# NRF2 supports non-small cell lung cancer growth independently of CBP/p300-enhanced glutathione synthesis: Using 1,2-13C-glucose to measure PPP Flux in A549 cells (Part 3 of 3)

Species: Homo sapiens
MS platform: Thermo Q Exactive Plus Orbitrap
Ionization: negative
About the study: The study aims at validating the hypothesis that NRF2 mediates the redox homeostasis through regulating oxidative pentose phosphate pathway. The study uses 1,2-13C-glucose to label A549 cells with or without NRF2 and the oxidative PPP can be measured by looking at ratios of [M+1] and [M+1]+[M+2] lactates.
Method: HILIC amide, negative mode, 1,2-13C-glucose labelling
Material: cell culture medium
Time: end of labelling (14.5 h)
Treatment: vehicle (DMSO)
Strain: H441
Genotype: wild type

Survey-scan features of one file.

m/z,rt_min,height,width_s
163.518,4.25,7.5e5,4
95.951,4.25,6.7e5,9
210.931,4.25,3.6e5,8
169.876,4.25,2.4e5,2
164.894,4.25,2.3e5,5
60.001,4.25,1.7e5,4
171.029,4.25,1.6e5,2
316.847,4.25,1.6e5,3
290.894,4.25,1.5e5,2
417.574,4.25,1.2e5,3
94.028,4.25,9.6e4,6
297.243,4.25,9.1e4,3
428.837,4.25,7.9e4,2
427.971,4.25,8.3e5,1
135.944,4.25,7.4e5,11
196.902,4.25,6.4e5,2
213.481,4.25,6.0e5,2
236.870,4.25,5.5e5,5
240.066,4.25,4.9e5,3
239.871,4.25,4.9e5,5
156.894,4.25,4.0e5,5
340.796,4.25,3.8e5,1
237.952,4.25,3.7e5,2
276.931,4.25,2.9e5,3
136.890,4.25,2.8e5,2
161.893,4.25,2.5e5,5
337.796,4.25,2.5e5,1
216.909,4.25,2.1e5,2
273.891,4.25,2.0e5,2
342.798,4.25,1.8e5,1
318.848,4.25,1.8e5,2
311.169,4.25,1.7e5,2
210.900,4.25,1.6e5,3
284.920,4.25,1.6e5,3
270.889,4.25,1.5e5,2
234.958,4.25,1.4e5,4
406.023,4.25,1.3e5,2
248.846,4.25,1.3e5,4
82.012,4.25,1.3e5,4
191.486,4.25,1.3e5,2
135.894,4.25,1.2e5,2
336.859,4.25,1.1e5,2
321.064,4.25,1.1e5,4
218.942,4.25,9.0e4,3
113.034,4.25,8.3e4,10
417.073,4.26,1.1e6,3
134.893,4.26,1.1e6,1
192.911,4.26,1.0e6,2
273.883,4.26,6.6e5,2
242.872,4.26,6.5e5,5
112.954,4.26,6.3e5,9
175.024,4.26,6.2e5,2
98.955,4.26,6.0e5,2
410.083,4.26,5.7e5,3
311.020,4.26,5.6e5,3
274.880,4.26,3.0e5,4
137.939,4.26,2.8e5,10
338.795,4.26,2.7e5,1
556.599,4.26,2.6e5,2
216.853,4.26,2.4e5,2
173.003,4.26,2.1e5,4
418.582,4.26,2.1e5,2
334.797,4.26,2.0e5,1
161.913,4.26,1.9e5,2
112.936,4.26,1.8e5,2
336.795,4.26,1.8e5,1
97.958,4.26,1.7e5,2
339.796,4.26,1.6e5,1
334.054,4.26,1.5e5,3
262.819,4.26,1.5e5,1
127.039,4.26,1.5e5,2
315.848,4.26,1.4e5,2
325.184,4.26,1.3e5,4
364.562,4.26,1.2e5,3
409.075,4.26,1.2e5,4
745.131,4.26,1.2e5,1
241.870,4.26,1.1e5,3
381.843,4.26,9.5e4,1
177.902,4.26,9.3e4,2
324.914,4.26,9.0e4,3
118.926,4.26,7.3e5,6
254.949,4.26,4.0e5,2
99.924,4.26,2.9e5,9
143.914,4.26,2.0e5,4
371.399,4.26,1.5e5,2
98.963,4.26,1.3e5,2
267.030,4.26,1.0e5,2
363.554,4.26,9.9e4,4
184.937,4.26,9.8e4,4
410.574,4.26,9.7e4,3
92.024,4.26,8.1e4,9
282.384,4.26,2.6e5,3
228.370,4.26,2.4e5,3
313.931,4.27,4.7e5,2
178.962,4.27,4.1e5,3
278.000,4.27,3.3e5,2
364.070,4.27,2.8e5,3
435.071,4.27,1.7e5,3
260.873,4.27,1.2e5,3
358.934,4.27,9.8e4,3
246.936,4.27,9.4e4,8
302.055,4.27,9.3e4,1
348.042,4.27,8.4e4,2
409.577,4.27,8.3e4,2
355.978,4.27,8.2e4,2
353.041,4.27,7.7e4,2
200.944,4.27,4.2e5,3
282.948,4.27,1.9e5,3
125.899,4.27,1.7e5,3
367.040,4.27,1.7e5,2
398.123,4.27,1.5e5,2
121.039,4.27,1.3e5,6
249.100,4.27,1.2e5,5
292.891,4.27,9.3e4,3
425.123,4.27,9.2e4,1
211.170,4.27,9.2e4,3
297.243,4.28,7.7e4,2
354.050,4.28,1.7e5,3
195.050,4.28,1.4e5,7
174.961,4.28,9.9e4,2
364.951,4.28,8.7e4,2
116.933,4.29,3.5e5,2
383.053,4.29,2.0e5,2
125.899,4.29,1.6e5,2
350.028,4.29,1.5e5,2
435.573,4.29,1.5e5,3
410.049,4.29,1.4e5,6
421.074,4.29,1.3e5,3
290.046,4.29,1.1e5,1
292.946,4.29,2.6e5,2
140.964,4.29,2.4e5,3
101.980,4.29,1.7e5,1
106.040,4.30,4.0e5,2
283.028,4.30,1.4e5,5
83.024,4.30,6.5e5,6
157.970,4.30,1.1e5,2
119.946,4.30,8.2e4,2
142.241,4.30,1.4e5,1
82.002,4.31,1.9e5,2
149.944,4.31,1.7e5,4
103.955,4.31,1.4e5,6
121.013,4.32,2.3e5,3
130.930,4.32,1.9e5,3
139.804,4.32,1.8e5,2
142.242,4.32,1.8e5,4
210.007,4.32,1.2e5,3
265.075,4.32,9.4e5,3
215.014,4.32,8.3e5,3
225.023,4.32,4.8e5,3
263.012,4.32,3.1e5,3
122.021,4.32,1.6e5,5
284.990,4.32,1.4e5,5
295.085,4.32,1.2e5,3
289.049,4.32,8.2e4,2
249.025,4.33,4.9e5,3
154.992,4.33,4.5e5,3
120.015,4.33,3.7e5,3
345.015,4.33,3.1e5,3
294.982,4.33,2.3e5,3
300.009,4.33,1.7e5,7
135.019,4.33,1.5e5,10
738.999,4.33,1.3e5,3
303.034,4.33,1.1e5,1
448.996,4.33,1.1e5,2
61.226,4.33,8.3e4,1
537.016,4.33,6.0e5,2
619.020,4.33,3.3e5,2
82.002,4.33,2.4e5,1
145.049,4.33,2.3e5,2
358.995,4.33,2.2e5,1
127.995,4.33,1.8e5,4
509.021,4.33,1.7e5,3
440.998,4.33,1.7e5,2
197.048,4.33,1.7e5,2
142.995,4.33,1.6e5,4
365.031,4.33,1.6e5,3
276.991,4.33,1.5e5,2
206.004,4.33,1.4e5,3
155.031,4.33,1.1e5,2
346.260,4.33,1.0e5,4
112.945,4.33,1.0e5,3
142.074,4.33,1.0e5,2
142.244,4.33,9.5e4,2
248.846,4.33,9.5e4,5
191.921,4.33,9.4e4,3
633.035,4.33,9.3e5,2
181.008,4.33,8.7e5,4
715.038,4.33,3.4e5,2
656.996,4.33,2.2e5,2
225.994,4.33,2.0e5,2
422.149,4.33,2.0e5,2
199.133,4.33,1.8e5,7
96.008,4.33,1.3e5,4
109.985,4.33,1.2e5,4
281.052,4.33,1.2e5,2
95.979,4.33,1.1e5,5
76.256,4.33,8.6e4,2
381.009,4.34,1.1e6,4
463.012,4.34,6.7e5,4
327.057,4.34,4.3e5,2
